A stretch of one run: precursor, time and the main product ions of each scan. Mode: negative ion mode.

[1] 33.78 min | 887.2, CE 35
723.0 / 10 | 724.0 / 3 | 741.1 / 100 | 742.2 / 35

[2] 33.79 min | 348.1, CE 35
207.0 / 97 | 208.1 / 2 | 290.9 / 24 | 304.0 / 100 | 305.1 / 4

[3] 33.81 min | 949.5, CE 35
607.3 / 9 | 751.2 / 26 | 752.3 / 11 | 769.3 / 11 | 770.4 / 4 | 787.3 / 100 | 788.2 / 39 | 913.3 / 6 | 931.3 / 14 | 932.4 / 7

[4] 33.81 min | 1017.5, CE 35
971.3 / 100

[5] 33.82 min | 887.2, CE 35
723.0 / 9 | 724.0 / 3 | 741.1 / 100 | 742.1 / 31

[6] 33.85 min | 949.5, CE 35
607.3 / 9 | 741.1 / 5 | 751.3 / 26 | 752.3 / 9 | 769.3 / 12 | 787.3 / 100 | 788.4 / 34 | 913.4 / 7 | 931.3 / 16 | 932.4 / 9

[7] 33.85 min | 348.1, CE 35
207.0 / 100 | 208.1 / 3 | 290.8 / 26 | 304.0 / 98 | 305.0 / 4

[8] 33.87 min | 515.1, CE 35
173.0 / 3 | 203.0 / 7 | 255.2 / 4 | 298.9 / 6 | 316.9 / 3 | 353.0 / 100 | 354.1 / 15 | 467.8 / 2 | 469.0 / 2 | 469.9 / 2

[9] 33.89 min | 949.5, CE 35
607.3 / 10 | 741.1 / 8 | 751.3 / 25 | 752.3 / 8 | 769.3 / 12 | 787.3 / 100 | 788.3 / 37 | 913.3 / 6 | 931.3 / 14 | 932.3 / 10

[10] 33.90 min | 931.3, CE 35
631.2 / 2 | 707.1 / 100 | 708.1 / 35 | 721.1 / 9 | 722.2 / 3 | 725.0 / 66 | 726.1 / 20 | 739.1 / 32 | 740.1 / 6 | 751.2 / 3

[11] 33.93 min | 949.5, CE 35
607.4 / 8 | 741.2 / 10 | 751.3 / 23 | 752.4 / 6 | 769.2 / 14 | 787.3 / 100 | 788.4 / 31 | 913.2 / 7 | 931.3 / 20 | 932.4 / 8

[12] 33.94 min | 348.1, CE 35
207.0 / 100 | 208.1 / 4 | 279.0 / 2 | 290.9 / 28 | 304.0 / 100 | 305.1 / 7

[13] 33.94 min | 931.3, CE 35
707.1 / 100 | 708.1 / 31 | 721.1 / 7 | 722.1 / 3 | 725.1 / 57 | 726.2 / 20 | 739.1 / 26 | 740.1 / 7 | 751.2 / 3

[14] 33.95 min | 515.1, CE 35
172.9 / 3 | 203.0 / 8 | 254.9 / 4 | 299.0 / 13 | 317.0 / 7 | 335.1 / 6 | 353.1 / 100 | 354.1 / 13 | 378.8 / 4 | 470.0 / 5

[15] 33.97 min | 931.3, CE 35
707.1 / 100 | 708.1 / 33 | 721.1 / 8 | 722.2 / 3 | 725.1 / 62 | 726.0 / 19 | 739.1 / 28 | 740.1 / 9 | 751.1 / 3

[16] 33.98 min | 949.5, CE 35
725.1 / 8 | 741.1 / 11 | 751.3 / 29 | 752.3 / 7 | 769.4 / 11 | 787.3 / 100 | 788.4 / 41 | 913.3 / 9 | 931.4 / 17 | 932.4 / 8

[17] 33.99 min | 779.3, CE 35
433.2 / 21 | 465.1 / 13 | 612.2 / 15 | 630.1 / 74 | 631.2 / 23 | 656.1 / 37 | 657.2 / 14 | 735.2 / 29 | 761.2 / 100 | 762.2 / 40

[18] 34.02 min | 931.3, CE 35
707.1 / 100 | 708.1 / 31 | 721.1 / 8 | 722.2 / 2 | 725.1 / 52 | 726.2 / 15 | 739.1 / 25 | 740.1 / 8 | 751.1 / 5

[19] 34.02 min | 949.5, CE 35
707.2 / 15 | 725.0 / 10 | 741.0 / 21 | 751.3 / 30 | 752.3 / 11 | 769.3 / 10 | 787.3 / 100 | 788.3 / 44 | 931.3 / 26 | 932.3 / 14

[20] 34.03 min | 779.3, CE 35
433.1 / 20 | 465.1 / 19 | 612.2 / 14 | 630.1 / 100 | 631.3 / 31 | 656.2 / 54 | 657.2 / 16 | 735.2 / 31 | 761.2 / 100 | 762.2 / 43

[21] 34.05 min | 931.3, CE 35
707.1 / 100 | 708.2 / 30 | 721.1 / 10 | 722.2 / 3 | 725.1 / 56 | 726.0 / 18 | 739.1 / 27 | 740.2 / 7 | 751.2 / 3

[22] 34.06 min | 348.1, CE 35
207.0 / 100 | 208.0 / 3 | 278.9 / 2 | 291.0 / 25 | 304.0 / 98 | 305.1 / 5

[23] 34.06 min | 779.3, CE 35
433.2 / 20 | 477.1 / 17 | 612.1 / 14 | 630.2 / 99 | 631.4 / 30 | 656.1 / 65 | 657.1 / 17 | 735.2 / 28 | 761.2 / 100 | 762.2 / 41

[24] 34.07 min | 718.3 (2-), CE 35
671.0 / 14 | 672.2 / 49 | 672.8 / 10 | 693.3 / 32 | 694.2 / 30 | 695.2 / 100 | 1341.4 / 15 | 1342.4 / 15 | 1343.5 / 25 | 1345.5 / 13

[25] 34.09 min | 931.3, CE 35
631.2 / 2 | 707.1 / 100 | 708.2 / 31 | 721.1 / 8 | 722.2 / 2 | 725.1 / 55 | 726.1 / 18 | 739.0 / 28 | 740.2 / 8 | 751.0 / 5

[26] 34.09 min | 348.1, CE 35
207.0 / 97 | 208.1 / 4 | 290.9 / 26 | 304.1 / 100 | 305.1 / 5

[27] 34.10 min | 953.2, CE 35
285.1 / 3 | 307.0 / 4 | 597.0 / 13 | 598.0 / 3 | 614.9 / 6 | 707.1 / 100 | 708.2 / 30 | 729.0 / 18 | 730.1 / 4 | 747.1 / 5

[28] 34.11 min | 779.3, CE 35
433.2 / 16 | 477.1 / 11 | 612.2 / 20 | 630.1 / 100 | 631.2 / 30 | 656.1 / 47 | 657.1 / 17 | 735.2 / 25 | 761.2 / 100 | 762.2 / 36

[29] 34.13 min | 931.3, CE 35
707.0 / 100 | 708.1 / 28 | 721.1 / 8 | 725.1 / 60 | 726.2 / 18 | 739.1 / 27 | 740.2 / 8 | 751.2 / 3

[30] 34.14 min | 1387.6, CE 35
1253.8 / 9 | 1346.4 / 100 | 1347.4 / 53 | 1348.4 / 63 | 1349.4 / 27 | 1364.4 / 11 | 1365.2 / 32 | 1366.3 / 16 | 1367.5 / 54 | 1368.5 / 16

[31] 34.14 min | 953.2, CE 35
285.1 / 2 | 306.9 / 4 | 597.0 / 13 | 598.0 / 3 | 615.0 / 7 | 707.1 / 100 | 708.2 / 29 | 729.0 / 20 | 730.0 / 4 | 747.0 / 5

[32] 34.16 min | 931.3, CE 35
707.0 / 100 | 708.2 / 32 | 721.1 / 8 | 722.1 / 3 | 725.1 / 59 | 726.1 / 17 | 739.1 / 23 | 740.1 / 7 | 751.2 / 4

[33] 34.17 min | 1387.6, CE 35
1225.2 / 21 | 1253.3 / 14 | 1256.5 / 19 | 1346.4 / 100 | 1347.5 / 46 | 1348.4 / 46 | 1365.4 / 45 | 1366.5 / 30 | 1367.3 / 23 | 1368.5 / 41

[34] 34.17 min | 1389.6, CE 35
932.2 / 27 | 1047.2 / 39 | 1065.3 / 29 | 1225.4 / 46 | 1255.5 / 80 | 1348.4 / 32 | 1366.6 / 34 | 1367.5 / 100 | 1368.5 / 30 | 1369.3 / 51

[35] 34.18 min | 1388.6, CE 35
1225.5 / 55 | 1255.2 / 65 | 1256.4 / 28 | 1347.4 / 60 | 1348.5 / 50 | 1349.4 / 40 | 1365.5 / 35 | 1366.6 / 56 | 1367.5 / 100 | 1368.4 / 67

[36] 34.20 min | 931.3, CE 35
631.0 / 2 | 707.1 / 100 | 708.1 / 26 | 721.0 / 6 | 722.2 / 3 | 725.1 / 52 | 726.2 / 17 | 739.1 / 21 | 740.1 / 9 | 751.1 / 3

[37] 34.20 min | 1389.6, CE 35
930.3 / 26 | 1065.5 / 23 | 1093.3 / 28 | 1225.4 / 41 | 1255.6 / 26 | 1348.5 / 30 | 1350.4 / 24 | 1367.6 / 100 | 1368.7 / 94 | 1369.6 / 87

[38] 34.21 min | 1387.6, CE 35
1223.5 / 24 | 1225.5 / 14 | 1255.1 / 13 | 1346.4 / 100 | 1347.6 / 67 | 1348.5 / 71 | 1349.2 / 14 | 1366.6 / 13 | 1367.5 / 30 | 1368.8 / 14

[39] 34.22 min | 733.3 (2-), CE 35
686.5 / 4 | 687.3 / 42 | 709.1 / 5 | 710.2 / 100 | 1375.4 / 10 | 1376.4 / 3

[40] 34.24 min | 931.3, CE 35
707.1 / 100 | 708.1 / 29 | 721.1 / 9 | 722.2 / 4 | 725.1 / 63 | 726.2 / 18 | 739.1 / 29 | 740.1 / 7 | 751.1 / 4 | 765.2 / 3

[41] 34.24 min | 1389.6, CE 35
1064.5 / 22 | 1255.1 / 21 | 1257.1 / 21 | 1341.8 / 49 | 1348.4 / 75 | 1349.4 / 34 | 1365.8 / 28 | 1367.2 / 100 | 1368.3 / 56 | 1369.3 / 80

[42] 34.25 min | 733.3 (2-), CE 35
687.2 / 35 | 687.8 / 4 | 710.1 / 100 | 1375.4 / 12

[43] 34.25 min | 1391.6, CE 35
1256.4 / 18 | 1259.4 / 18 | 1260.3 / 20 | 1343.4 / 16 | 1344.3 / 19 | 1348.3 / 14 | 1351.5 / 20 | 1368.6 / 24 | 1369.5 / 100 | 1370.4 / 18

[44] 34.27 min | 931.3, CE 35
575.1 / 2 | 707.1 / 100 | 708.2 / 29 | 721.1 / 7 | 722.1 / 3 | 725.1 / 57 | 726.2 / 16 | 739.1 / 24 | 740.1 / 7 | 751.1 / 5

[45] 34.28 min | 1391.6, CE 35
1047.2 / 23 | 1066.5 / 43 | 1226.3 / 34 | 1227.4 / 100 | 1229.5 / 32 | 1346.6 / 22 | 1368.4 / 82 | 1369.4 / 86 | 1370.8 / 60 | 1371.6 / 35

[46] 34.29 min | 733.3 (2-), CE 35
686.4 / 3 | 687.2 / 39 | 687.8 / 7 | 710.0 / 100 | 710.7 / 18 | 1375.2 / 11 | 1376.3 / 5

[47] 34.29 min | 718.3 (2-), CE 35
671.1 / 17 | 672.1 / 42 | 672.7 / 10 | 693.1 / 4 | 694.3 / 58 | 695.4 / 100 | 1343.3 / 34 | 1344.6 / 29 | 1345.5 / 45 | 1346.6 / 23

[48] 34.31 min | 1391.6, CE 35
933.5 / 35 | 1047.4 / 29 | 1227.6 / 28 | 1257.5 / 73 | 1343.6 / 21 | 1366.6 / 19 | 1368.5 / 100 | 1369.5 / 98 | 1370.4 / 79 | 1371.3 / 56

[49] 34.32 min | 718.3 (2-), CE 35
671.6 / 35 | 672.5 / 33 | 694.2 / 55 | 695.3 / 100 | 696.1 / 4 | 1343.4 / 29 | 1344.4 / 17 | 1345.4 / 57 | 1346.4 / 32 | 1347.5 / 2

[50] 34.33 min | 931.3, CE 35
515.0 / 2 | 707.0 / 100 | 708.1 / 31 | 721.1 / 8 | 722.2 / 3 | 725.1 / 54 | 726.2 / 17 | 739.1 / 28 | 740.2 / 12 | 751.0 / 3

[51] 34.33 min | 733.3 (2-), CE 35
687.2 / 35 | 687.9 / 7 | 710.2 / 100 | 1375.4 / 10

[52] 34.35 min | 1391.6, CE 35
1047.2 / 19 | 1066.3 / 21 | 1227.3 / 25 | 1228.3 / 22 | 1257.5 / 22 | 1258.3 / 18 | 1343.5 / 19 | 1368.3 / 77 | 1369.3 / 100 | 1370.2 / 67

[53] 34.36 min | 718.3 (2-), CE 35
649.4 / 2 | 671.4 / 30 | 672.3 / 31 | 694.2 / 62 | 695.2 / 100 | 696.3 / 2 | 1343.4 / 40 | 1344.4 / 20 | 1345.4 / 47 | 1346.5 / 22

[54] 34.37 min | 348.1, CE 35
207.0 / 92 | 208.0 / 4 | 290.9 / 23 | 304.0 / 100 | 305.0 / 5

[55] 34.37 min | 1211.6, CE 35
887.3 / 11 | 888.3 / 5 | 917.4 / 8 | 918.4 / 3 | 1031.3 / 2 | 1047.3 / 2 | 1049.3 / 100 | 1050.3 / 52 | 1079.4 / 5

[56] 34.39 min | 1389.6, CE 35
1225.4 / 61 | 1226.3 / 40 | 1227.4 / 39 | 1257.3 / 49 | 1258.4 / 18 | 1348.5 / 31 | 1367.4 / 100 | 1368.3 / 36 | 1369.4 / 40 | 1370.5 / 19

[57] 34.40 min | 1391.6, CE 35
1048.1 / 23 | 1226.8 / 27 | 1229.6 / 18 | 1230.8 / 21 | 1257.4 / 43 | 1320.1 / 33 | 1343.4 / 21 | 1368.6 / 100 | 1369.4 / 29 | 1370.7 / 39

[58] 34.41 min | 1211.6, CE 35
887.3 / 10 | 888.4 / 5 | 917.3 / 7 | 918.3 / 4 | 1047.3 / 2 | 1049.3 / 100 | 1050.4 / 57 | 1079.4 / 5 | 1080.5 / 3

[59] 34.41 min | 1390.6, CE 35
1047.5 / 36 | 1227.7 / 23 | 1257.6 / 28 | 1343.7 / 32 | 1349.8 / 23 | 1351.3 / 28 | 1367.4 / 100 | 1368.4 / 56 | 1371.2 / 34 | 1373.3 / 23

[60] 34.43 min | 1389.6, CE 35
1225.5 / 49 | 1226.5 / 39 | 1227.5 / 36 | 1257.2 / 41 | 1258.3 / 41 | 1348.1 / 64 | 1349.5 / 33 | 1367.5 / 76 | 1368.9 / 42 | 1369.7 / 100

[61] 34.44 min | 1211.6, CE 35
887.3 / 9 | 888.3 / 5 | 917.3 / 8 | 918.3 / 3 | 1049.3 / 100 | 1050.3 / 52 | 1079.3 / 5 | 1080.4 / 3

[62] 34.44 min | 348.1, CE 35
206.9 / 100 | 208.0 / 4 | 278.9 / 3 | 290.9 / 25 | 304.0 / 100 | 305.1 / 4

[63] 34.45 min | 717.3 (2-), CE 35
649.2 / 7 | 670.9 / 17 | 671.5 / 84 | 673.0 / 4 | 693.2 / 8 | 693.9 / 98 | 694.7 / 65 | 1343.3 / 100 | 1344.4 / 47 | 1345.4 / 6

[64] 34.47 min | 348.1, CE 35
207.0 / 91 | 208.0 / 4 | 278.9 / 2 | 290.8 / 23 | 304.0 / 100 | 305.0 / 7

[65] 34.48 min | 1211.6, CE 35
887.3 / 10 | 888.3 / 5 | 917.3 / 7 | 918.3 / 5 | 1049.4 / 100 | 1050.3 / 58 | 1079.3 / 6 | 1080.4 / 2

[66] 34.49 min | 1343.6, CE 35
887.3 / 8 | 888.3 / 2 | 1049.3 / 21 | 1050.4 / 14 | 1179.3 / 2 | 1181.3 / 75 | 1182.5 / 43 | 1211.4 / 100 | 1212.4 / 60

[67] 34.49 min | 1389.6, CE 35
1047.4 / 33 | 1095.8 / 37 | 1225.4 / 40 | 1227.3 / 51 | 1257.3 / 63 | 1258.4 / 44 | 1340.5 / 34 | 1348.3 / 100 | 1367.4 / 68 | 1369.4 / 85

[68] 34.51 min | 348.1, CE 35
207.0 / 100 | 208.1 / 3 | 278.9 / 2 | 290.8 / 25 | 304.0 / 99 | 305.0 / 5

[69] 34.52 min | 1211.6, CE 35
887.3 / 11 | 888.3 / 6 | 917.4 / 7 | 918.4 / 4 | 1031.3 / 3 | 1049.3 / 100 | 1050.3 / 57 | 1079.3 / 5 | 1080.4 / 2

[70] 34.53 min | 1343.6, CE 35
887.3 / 9 | 888.4 / 4 | 1049.4 / 24 | 1050.4 / 13 | 1179.4 / 3 | 1181.3 / 78 | 1182.5 / 44 | 1209.5 / 4 | 1211.4 / 100 | 1212.4 / 57

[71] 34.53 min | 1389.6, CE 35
1063.4 / 41 | 1225.5 / 93 | 1226.4 / 40 | 1227.6 / 61 | 1257.5 / 54 | 1348.5 / 100 | 1350.5 / 57 | 1367.4 / 86 | 1368.4 / 48 | 1369.5 / 38

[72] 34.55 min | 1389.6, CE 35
933.5 / 23 | 1225.5 / 54 | 1226.7 / 37 | 1227.4 / 65 | 1348.5 / 100 | 1349.7 / 40 | 1350.5 / 20 | 1367.3 / 55 | 1368.7 / 87 | 1369.5 / 53

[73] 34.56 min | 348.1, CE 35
206.9 / 100 | 208.1 / 4 | 279.0 / 3 | 290.9 / 26 | 304.0 / 94 | 305.1 / 4

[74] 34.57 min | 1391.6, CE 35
933.3 / 33 | 1226.5 / 74 | 1227.7 / 48 | 1229.5 / 27 | 1257.4 / 23 | 1258.5 / 30 | 1368.3 / 46 | 1369.4 / 100 | 1370.3 / 32 | 1371.5 / 39

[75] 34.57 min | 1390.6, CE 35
932.3 / 33 | 933.3 / 29 | 1225.3 / 92 | 1226.3 / 43 | 1227.4 / 45 | 1257.0 / 36 | 1367.5 / 100 | 1368.7 / 43 | 1369.5 / 79 | 1370.6 / 54

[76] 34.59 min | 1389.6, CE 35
1225.5 / 22 | 1226.5 / 35 | 1227.4 / 22 | 1348.3 / 100 | 1349.0 / 22 | 1350.4 / 41 | 1367.4 / 67 | 1368.4 / 37 | 1369.5 / 41 | 1370.4 / 47

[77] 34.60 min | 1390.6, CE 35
933.4 / 13 | 1225.3 / 34 | 1227.4 / 29 | 1343.6 / 12 | 1349.4 / 59 | 1366.8 / 15 | 1367.4 / 100 | 1368.4 / 55 | 1369.4 / 65 | 1370.4 / 18

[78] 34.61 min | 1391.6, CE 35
933.4 / 37 | 1226.5 / 54 | 1227.4 / 49 | 1228.5 / 48 | 1256.5 / 25 | 1257.5 / 29 | 1258.3 / 21 | 1368.4 / 81 | 1369.5 / 100 | 1370.4 / 56

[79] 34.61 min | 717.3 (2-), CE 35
649.0 / 2 | 662.1 / 4 | 671.1 / 55 | 671.8 / 15 | 694.2 / 100 | 1343.4 / 89 | 1344.5 / 24

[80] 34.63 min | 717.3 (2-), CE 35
662.3 / 3 | 671.3 / 69 | 692.4 / 3 | 694.2 / 100 | 1343.4 / 80 | 1344.4 / 39

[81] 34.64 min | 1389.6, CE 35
1224.4 / 15 | 1225.4 / 38 | 1226.4 / 19 | 1348.4 / 100 | 1349.2 / 44 | 1350.5 / 39 | 1367.4 / 78 | 1368.5 / 56 | 1369.5 / 69 | 1370.5 / 44

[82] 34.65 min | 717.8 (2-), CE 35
662.2 / 2 | 671.3 / 61 | 672.3 / 9 | 693.3 / 5 | 694.3 / 100 | 695.1 / 11 | 1343.4 / 60 | 1344.4 / 34 | 1345.4 / 14

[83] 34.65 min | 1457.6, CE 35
1211.4 / 20 | 1212.3 / 39 | 1213.5 / 19 | 1214.3 / 11 | 1234.3 / 15 | 1235.3 / 22 | 1343.4 / 100 | 1344.4 / 41 | 1365.4 / 25 | 1366.4 / 12

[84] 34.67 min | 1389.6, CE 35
1225.3 / 28 | 1226.4 / 21 | 1227.3 / 17 | 1348.4 / 100 | 1349.4 / 33 | 1350.5 / 48 | 1367.4 / 85 | 1368.4 / 62 | 1369.4 / 55 | 1370.4 / 35

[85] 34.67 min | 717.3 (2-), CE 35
662.3 / 7 | 671.1 / 58 | 671.8 / 11 | 693.7 / 7 | 694.3 / 100 | 1343.4 / 92 | 1344.4 / 24

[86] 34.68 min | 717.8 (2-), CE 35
662.4 / 3 | 671.4 / 48 | 672.3 / 8 | 694.2 / 100 | 695.2 / 14 | 1343.4 / 61 | 1344.4 / 33 | 1345.4 / 13

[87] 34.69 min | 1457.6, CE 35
1211.3 / 22 | 1212.4 / 14 | 1213.5 / 28 | 1214.3 / 17 | 1233.4 / 25 | 1234.5 / 15 | 1343.3 / 100 | 1344.5 / 13 | 1365.4 / 21 | 1411.4 / 11

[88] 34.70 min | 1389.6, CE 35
1224.4 / 15 | 1225.4 / 19 | 1227.5 / 25 | 1348.4 / 100 | 1349.3 / 41 | 1350.4 / 67 | 1367.4 / 90 | 1368.3 / 62 | 1369.4 / 82 | 1370.5 / 27

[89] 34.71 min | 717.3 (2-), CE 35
662.3 / 3 | 671.3 / 66 | 694.2 / 100 | 1343.4 / 76 | 1344.4 / 28

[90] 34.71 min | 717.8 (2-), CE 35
671.3 / 48 | 672.3 / 7 | 694.3 / 100 | 695.2 / 10 | 1343.3 / 62 | 1344.4 / 29 | 1345.5 / 13

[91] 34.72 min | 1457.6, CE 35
1211.4 / 39 | 1212.3 / 35 | 1213.5 / 34 | 1233.4 / 23 | 1234.3 / 42 | 1235.5 / 40 | 1236.4 / 19 | 1343.3 / 100 | 1345.5 / 18 | 1365.5 / 22

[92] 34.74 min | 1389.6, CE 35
1225.1 / 15 | 1227.4 / 28 | 1228.5 / 15 | 1348.4 / 100 | 1349.4 / 45 | 1350.4 / 47 | 1367.4 / 90 | 1368.4 / 58 | 1369.4 / 89 | 1370.4 / 38

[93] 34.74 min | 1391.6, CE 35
933.2 / 11 | 1227.4 / 26 | 1228.4 / 16 | 1258.4 / 11 | 1350.5 / 11 | 1368.5 / 37 | 1369.5 / 100 | 1370.6 / 51 | 1371.5 / 25 | 1372.5 / 13

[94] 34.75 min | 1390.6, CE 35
933.3 / 20 | 1225.4 / 19 | 1226.6 / 19 | 1227.6 / 23 | 1349.4 / 41 | 1367.4 / 68 | 1368.4 / 71 | 1369.5 / 100 | 1370.4 / 51 | 1371.4 / 29

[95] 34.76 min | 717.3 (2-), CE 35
649.3 / 2 | 662.2 / 4 | 662.8 / 2 | 671.4 / 78 | 694.2 / 100 | 1343.4 / 74 | 1344.4 / 33

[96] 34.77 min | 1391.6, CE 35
1226.9 / 23 | 1227.5 / 33 | 1228.3 / 17 | 1229.4 / 27 | 1257.4 / 24 | 1354.6 / 14 | 1368.5 / 68 | 1369.4 / 89 | 1370.5 / 100 | 1371.5 / 18

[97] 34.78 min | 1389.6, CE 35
1227.4 / 43 | 1255.6 / 20 | 1258.5 / 18 | 1348.4 / 98 | 1349.5 / 42 | 1350.5 / 39 | 1367.4 / 84 | 1368.4 / 36 | 1369.4 / 100 | 1370.6 / 53

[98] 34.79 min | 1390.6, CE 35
1226.4 / 24 | 1227.4 / 26 | 1228.4 / 22 | 1257.4 / 22 | 1349.4 / 41 | 1367.4 / 47 | 1368.4 / 26 | 1369.4 / 100 | 1370.4 / 60 | 1371.4 / 23

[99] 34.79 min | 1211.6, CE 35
869.3 / 3 | 887.3 / 9 | 888.3 / 5 | 917.3 / 9 | 918.4 / 4 | 1031.3 / 3 | 1049.4 / 100 | 1050.4 / 64 | 1079.3 / 4 | 1080.4 / 3

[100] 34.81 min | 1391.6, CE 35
933.3 / 34 | 1227.2 / 61 | 1229.5 / 21 | 1257.4 / 26 | 1346.5 / 22 | 1350.4 / 22 | 1368.2 / 38 | 1369.5 / 89 | 1370.4 / 100 | 1371.6 / 45

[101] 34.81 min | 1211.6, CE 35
869.3 / 3 | 887.3 / 9 | 888.5 / 3 | 917.3 / 8 | 918.4 / 3 | 1031.4 / 3 | 1049.3 / 100 | 1050.4 / 68 | 1079.3 / 3 | 1080.3 / 3

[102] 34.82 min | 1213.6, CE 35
887.3 / 6 | 889.3 / 12 | 890.3 / 7 | 919.4 / 7 | 920.4 / 4 | 1049.3 / 70 | 1050.3 / 35 | 1051.3 / 100 | 1052.4 / 62 | 1081.3 / 4

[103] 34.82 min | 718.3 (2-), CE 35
649.2 / 2 | 671.4 / 46 | 672.3 / 68 | 694.3 / 90 | 695.1 / 100 | 695.7 / 30 | 1343.3 / 49 | 1344.4 / 36 | 1345.4 / 95 | 1346.4 / 38

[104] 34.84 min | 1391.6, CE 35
933.4 / 13 | 1227.3 / 12 | 1228.4 / 13 | 1257.3 / 15 | 1353.5 / 15 | 1355.3 / 14 | 1368.5 / 26 | 1369.5 / 100 | 1370.5 / 30 | 1371.3 / 18

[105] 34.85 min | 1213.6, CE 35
889.4 / 12 | 890.4 / 7 | 919.4 / 8 | 920.4 / 6 | 1049.4 / 43 | 1050.6 / 36 | 1051.4 / 100 | 1052.4 / 76 | 1081.3 / 4 | 1082.5 / 4

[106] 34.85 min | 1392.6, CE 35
933.3 / 20 | 1227.4 / 46 | 1228.6 / 21 | 1257.6 / 28 | 1345.1 / 27 | 1353.3 / 25 | 1355.3 / 31 | 1356.2 / 20 | 1369.4 / 100 | 1370.5 / 91

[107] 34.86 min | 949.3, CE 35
663.1 / 20 | 707.1 / 89 | 708.1 / 28 | 725.0 / 100 | 726.1 / 37 | 887.1 / 54 | 888.1 / 23 | 889.1 / 55 | 890.0 / 24 | 931.1 / 45

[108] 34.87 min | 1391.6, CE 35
1227.4 / 25 | 1228.4 / 28 | 1229.4 / 19 | 1257.4 / 16 | 1353.4 / 40 | 1355.4 / 16 | 1368.7 / 29 | 1369.5 / 100 | 1370.5 / 60 | 1371.4 / 25

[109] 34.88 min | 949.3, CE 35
663.1 / 22 | 707.1 / 78 | 708.1 / 25 | 725.1 / 100 | 726.1 / 32 | 887.1 / 41 | 888.3 / 25 | 889.1 / 50 | 890.2 / 20 | 931.1 / 39

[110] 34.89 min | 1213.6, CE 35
757.4 / 4 | 889.3 / 11 | 890.4 / 7 | 919.4 / 8 | 920.4 / 6 | 1049.3 / 19 | 1050.5 / 19 | 1051.3 / 100 | 1052.3 / 64 | 1081.3 / 4

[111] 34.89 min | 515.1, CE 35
173.0 / 5 | 179.1 / 2 | 203.0 / 14 | 255.0 / 7 | 299.0 / 12 | 316.9 / 8 | 335.1 / 4 | 353.0 / 100 | 354.1 / 11

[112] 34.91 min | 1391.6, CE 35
1227.2 / 43 | 1257.5 / 27 | 1343.3 / 25 | 1352.6 / 26 | 1353.4 / 37 | 1368.8 / 20 | 1369.6 / 83 | 1370.5 / 100 | 1371.6 / 25 | 1372.3 / 29

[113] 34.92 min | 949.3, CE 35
663.2 / 20 | 707.1 / 85 | 708.2 / 26 | 725.1 / 100 | 726.1 / 28 | 887.1 / 51 | 888.1 / 22 | 889.1 / 48 | 890.2 / 22 | 931.1 / 45

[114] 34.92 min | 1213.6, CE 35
757.3 / 4 | 889.3 / 15 | 890.4 / 7 | 919.3 / 8 | 920.3 / 5 | 1049.4 / 15 | 1050.6 / 17 | 1051.3 / 100 | 1052.3 / 74 | 1081.4 / 4

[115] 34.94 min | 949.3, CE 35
663.1 / 20 | 707.1 / 83 | 708.2 / 31 | 725.1 / 100 | 726.1 / 29 | 887.1 / 44 | 888.2 / 25 | 889.1 / 43 | 890.1 / 22 | 931.1 / 36

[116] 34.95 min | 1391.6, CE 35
933.2 / 16 | 1216.5 / 15 | 1227.4 / 61 | 1229.6 / 22 | 1343.1 / 15 | 1368.1 / 14 | 1369.4 / 100 | 1370.3 / 45 | 1371.5 / 32 | 1372.5 / 22

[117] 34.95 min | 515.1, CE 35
173.0 / 3 | 203.0 / 11 | 255.0 / 6 | 298.9 / 13 | 316.9 / 10 | 335.0 / 6 | 353.0 / 100 | 354.0 / 15

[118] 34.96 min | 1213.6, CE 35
757.4 / 3 | 889.3 / 9 | 890.4 / 6 | 919.4 / 7 | 920.5 / 4 | 1049.4 / 9 | 1051.3 / 100 | 1052.4 / 54 | 1081.3 / 3

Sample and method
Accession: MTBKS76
